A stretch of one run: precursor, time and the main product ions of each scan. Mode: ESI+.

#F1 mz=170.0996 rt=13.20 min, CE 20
    83.061;10
    95.061;27
    96.068;100
    97.076;17
    109.077;39
    124.088;18
    125.073;10
    126.104;18

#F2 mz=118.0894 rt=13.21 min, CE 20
    118.087;100

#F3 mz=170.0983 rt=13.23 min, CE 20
    68.050;9
    83.061;7
    95.061;32
    96.069;100
    97.076;18
    109.077;41
    124.088;18
    125.071;8
    126.103;16

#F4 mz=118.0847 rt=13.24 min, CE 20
    118.087;100

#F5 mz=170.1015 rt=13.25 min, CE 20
    68.050;9
    83.061;12
    95.061;26
    96.068;100
    97.077;32
    109.077;37
    124.089;15
    126.104;17

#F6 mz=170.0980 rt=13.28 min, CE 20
    83.061;7
    95.061;30
    96.069;100
    97.076;16
    109.077;39
    110.079;7
    124.088;19
    125.074;10
    126.103;20

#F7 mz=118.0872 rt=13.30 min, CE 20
    118.088;100

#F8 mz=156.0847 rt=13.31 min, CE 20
    81.045;3
    82.052;8
    83.061;18
    93.045;9
    95.061;8
    98.976;3
    110.072;100
    111.076;7

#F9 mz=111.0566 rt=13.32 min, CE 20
    110.072;100

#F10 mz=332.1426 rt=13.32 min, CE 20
    178.059;57
    332.142;100

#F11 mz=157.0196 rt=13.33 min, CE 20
    81.045;3
    82.052;11
    83.061;21
    93.045;15
    95.061;7
    98.976;3
    110.072;100
    111.075;5

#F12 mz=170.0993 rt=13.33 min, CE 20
    68.051;8
    83.061;8
    95.061;29
    96.069;100
    97.076;17
    109.077;31
    124.087;15
    126.103;15

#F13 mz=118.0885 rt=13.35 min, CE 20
    118.087;100

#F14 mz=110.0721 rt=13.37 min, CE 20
    82.053;100

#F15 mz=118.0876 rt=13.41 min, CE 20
    118.088;100

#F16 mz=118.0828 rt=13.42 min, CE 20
    118.087;100

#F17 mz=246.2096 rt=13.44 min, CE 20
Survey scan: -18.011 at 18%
    88.075;25
    246.206;100

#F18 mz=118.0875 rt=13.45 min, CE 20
    118.087;100

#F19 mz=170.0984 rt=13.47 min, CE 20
    95.060;30
    96.068;100
    97.076;19
    109.077;32
    124.087;13
    125.073;9
    126.104;23

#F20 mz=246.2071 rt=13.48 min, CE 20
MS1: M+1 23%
    88.077;22
    246.207;100

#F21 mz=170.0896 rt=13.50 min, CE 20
    95.060;26
    96.069;100
    97.075;18
    109.077;27
    124.088;18
    126.104;17

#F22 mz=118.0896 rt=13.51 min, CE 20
    118.087;100

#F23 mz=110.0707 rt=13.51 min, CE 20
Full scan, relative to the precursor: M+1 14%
    82.053;100

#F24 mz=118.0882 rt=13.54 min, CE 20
    118.087;100

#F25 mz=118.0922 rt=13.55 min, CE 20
    118.088;100

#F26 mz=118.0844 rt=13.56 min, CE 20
    118.087;100

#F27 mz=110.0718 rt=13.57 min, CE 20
    82.052;100

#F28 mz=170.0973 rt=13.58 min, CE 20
    95.061;25
    96.068;100
    97.076;16
    109.076;31
    124.089;18
    126.104;14
    170.094;49

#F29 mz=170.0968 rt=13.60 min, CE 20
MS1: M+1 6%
    95.061;34
    96.069;100
    97.076;25
    109.077;45
    126.104;21
    170.093;43

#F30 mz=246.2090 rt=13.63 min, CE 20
    246.206;100

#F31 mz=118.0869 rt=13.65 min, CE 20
    118.087;100

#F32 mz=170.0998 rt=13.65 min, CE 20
    95.060;30
    96.068;100
    97.075;20
    109.077;28
    124.088;16

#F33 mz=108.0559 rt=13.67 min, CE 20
    83.062;100

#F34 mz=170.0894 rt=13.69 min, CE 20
    95.061;21
    96.069;100
    109.077;26
    124.088;19
    126.104;25
    170.093;32

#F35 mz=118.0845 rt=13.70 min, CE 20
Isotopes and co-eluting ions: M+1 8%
    118.087;100

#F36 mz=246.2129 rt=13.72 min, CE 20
    88.077;100

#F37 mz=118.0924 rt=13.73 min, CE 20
    72.081;100

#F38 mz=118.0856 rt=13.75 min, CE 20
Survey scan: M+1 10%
    118.087;100

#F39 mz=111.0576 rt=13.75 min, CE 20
    82.053;100

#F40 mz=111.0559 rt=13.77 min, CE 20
    83.061;100
    111.057;71

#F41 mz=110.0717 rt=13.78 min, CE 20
    82.053;100

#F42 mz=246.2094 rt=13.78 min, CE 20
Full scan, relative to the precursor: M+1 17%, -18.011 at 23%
    88.076;29
    246.206;100

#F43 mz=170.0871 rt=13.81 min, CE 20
    95.061;44
    96.069;100
    97.076;43
    109.077;32
    124.088;30
    126.104;20

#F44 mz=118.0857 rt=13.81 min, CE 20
    118.088;100

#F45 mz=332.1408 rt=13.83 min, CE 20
    178.060;49
    332.140;100

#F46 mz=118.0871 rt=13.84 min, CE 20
    118.087;100

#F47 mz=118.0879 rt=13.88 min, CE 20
    118.087;100

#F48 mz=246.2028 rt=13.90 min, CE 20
    88.076;27
    246.207;100

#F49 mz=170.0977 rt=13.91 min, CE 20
    95.061;27
    96.069;100
    109.076;23
    124.088;19
    126.104;19

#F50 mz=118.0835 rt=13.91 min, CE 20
    118.087;100

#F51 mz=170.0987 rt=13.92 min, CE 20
    96.068;100
    109.076;38
    126.103;29

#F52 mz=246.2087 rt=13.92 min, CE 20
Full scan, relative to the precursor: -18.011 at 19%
    88.076;27
    246.207;100

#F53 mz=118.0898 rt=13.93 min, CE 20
    118.087;100

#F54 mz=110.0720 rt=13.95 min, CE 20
    82.052;100

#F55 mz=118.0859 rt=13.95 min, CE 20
    118.087;100

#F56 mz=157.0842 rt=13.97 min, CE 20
    82.052;8
    83.061;21
    93.044;16
    95.061;10
    110.072;100
    111.075;8

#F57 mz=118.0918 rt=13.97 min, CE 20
    118.088;100

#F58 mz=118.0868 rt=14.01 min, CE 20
    118.087;100

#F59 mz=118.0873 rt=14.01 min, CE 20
    118.087;100

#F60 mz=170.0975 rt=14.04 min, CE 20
    83.060;24
    96.068;100
    109.076;48

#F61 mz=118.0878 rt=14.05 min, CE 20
    118.088;100

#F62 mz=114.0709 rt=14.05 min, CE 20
    70.065;100

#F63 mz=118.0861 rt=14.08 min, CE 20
    118.087;100

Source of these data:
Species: Homo sapiens
Instrument: Bruker Impact II QqTOF
Sample: material: serum; clinical group: compensated NAFLD-related cirrhosis; method: HILIC; SeQuant ZIC-pHILIC Column; Bruker Impact II QqTOF; chromatography: HILIC; SeQuant ZIC-pHILIC Column
Project: Cirrhosis-related metabolomics study
